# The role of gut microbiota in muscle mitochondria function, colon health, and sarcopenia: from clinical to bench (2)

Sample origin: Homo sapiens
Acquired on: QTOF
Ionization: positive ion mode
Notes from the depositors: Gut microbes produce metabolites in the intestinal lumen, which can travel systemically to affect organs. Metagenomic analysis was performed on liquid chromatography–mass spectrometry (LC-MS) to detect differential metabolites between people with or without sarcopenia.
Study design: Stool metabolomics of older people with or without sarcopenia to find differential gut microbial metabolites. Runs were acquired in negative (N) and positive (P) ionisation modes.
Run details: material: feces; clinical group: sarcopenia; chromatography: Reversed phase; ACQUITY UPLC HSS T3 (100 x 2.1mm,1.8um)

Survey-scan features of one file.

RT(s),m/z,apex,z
100,229.154,3.7e2,-
100,70.958,8.8e2,-
100,285.145,5.3e2,-
100,289.939,4.8e2,-
100,77.039,3.8e2,-
100,110.060,3.4e2,-
101,82.998,1.4e3,-
101,187.064,1.3e3,-
101,246.144,1.0e3,-
101,69.994,5.1e2,-
101,337.125,3.5e2,-
101,215.138,1.4e3,-
101,242.108,3.8e2,-
101,100.973,3.5e2,-
102,245.113,9.8e2,-
102,130.087,8.0e2,-
102,272.936,3.9e2,-
102,327.199,2.8e2,-
102,224.103,1.4e3,-
102,141.040,8.5e2,-
102,251.139,7.9e2,-
102,119.035,7.3e2,-
102,112.953,6.3e2,-
102,265.154,3.6e2,-
102,81.070,3.4e2,-
102,112.075,3.1e2,-
103,303.157,5.1e2,-
103,323.159,4.8e2,-
103,379.207,4.5e2,-
103,70.942,3.8e2,-
103,142.954,3.8e2,-
103,339.156,3.5e2,-
103,267.170,3.3e2,-
103,127.956,3.0e2,-
103,87.925,2.5e2,-
103,203.139,1.6e3,-
103,240.123,8.5e2,-
103,312.180,7.0e2,-
103,170.996,6.9e2,-
103,206.092,6.2e2,-
103,227.103,4.8e2,-
103,143.118,4.7e2,-
103,282.152,4.6e2,-
103,160.076,4.5e2,-
103,111.984,4.1e2,-
103,245.982,3.4e2,-
103,352.149,2.9e2,-
103,262.981,2.8e2,-
103,301.175,2.8e2,-
104,353.171,6.1e2,-
104,171.982,5.8e2,-
104,284.150,2.7e2,-
104,232.003,1.5e3,-
104,187.082,6.5e2,-
104,329.171,5.8e2,-
104,119.053,4.8e2,-
104,235.143,3.8e2,-
104,287.159,3.6e2,-
104,271.133,3.3e2,-
105,189.123,1.5e3,-
105,170.002,1.2e3,-
105,101.060,1.1e3,-
105,318.165,7.8e2,-
105,86.061,7.5e2,-
105,319.164,6.7e2,-
105,206.034,6.6e2,-
105,265.117,6.4e2,-
105,220.117,6.1e2,-
105,266.113,4.1e2,-
105,202.107,4.0e2,-
105,311.160,3.3e2,-
105,127.075,2.9e2,-
105,239.113,6.8e2,-
105,290.149,6.8e2,-
105,132.958,4.4e2,-
105,242.102,4.4e2,-
105,187.040,4.3e2,-
105,165.057,4.1e2,-
105,331.186,4.1e2,-
105,191.081,3.8e2,-
105,201.123,3.8e2,-
105,281.074,3.3e2,-
105,217.038,2.8e2,-
106,202.144,1.4e3,-
106,214.109,1.1e3,-
106,329.207,6.9e2,-
106,328.147,3.8e2,-
107,88.076,7.2e2,-
107,195.147,7.1e2,-
107,69.070,5.0e2,-
107,324.149,3.0e2,-
107,316.149,3.4e2,-
108,362.159,1.3e3,1
108,210.049,7.4e2,-
108,280.026,6.4e2,-
108,327.191,5.6e2,-
108,469.311,5.2e2,-
108,243.170,4.9e2,-
108,485.214,4.7e2,-
108,128.070,4.2e2,-
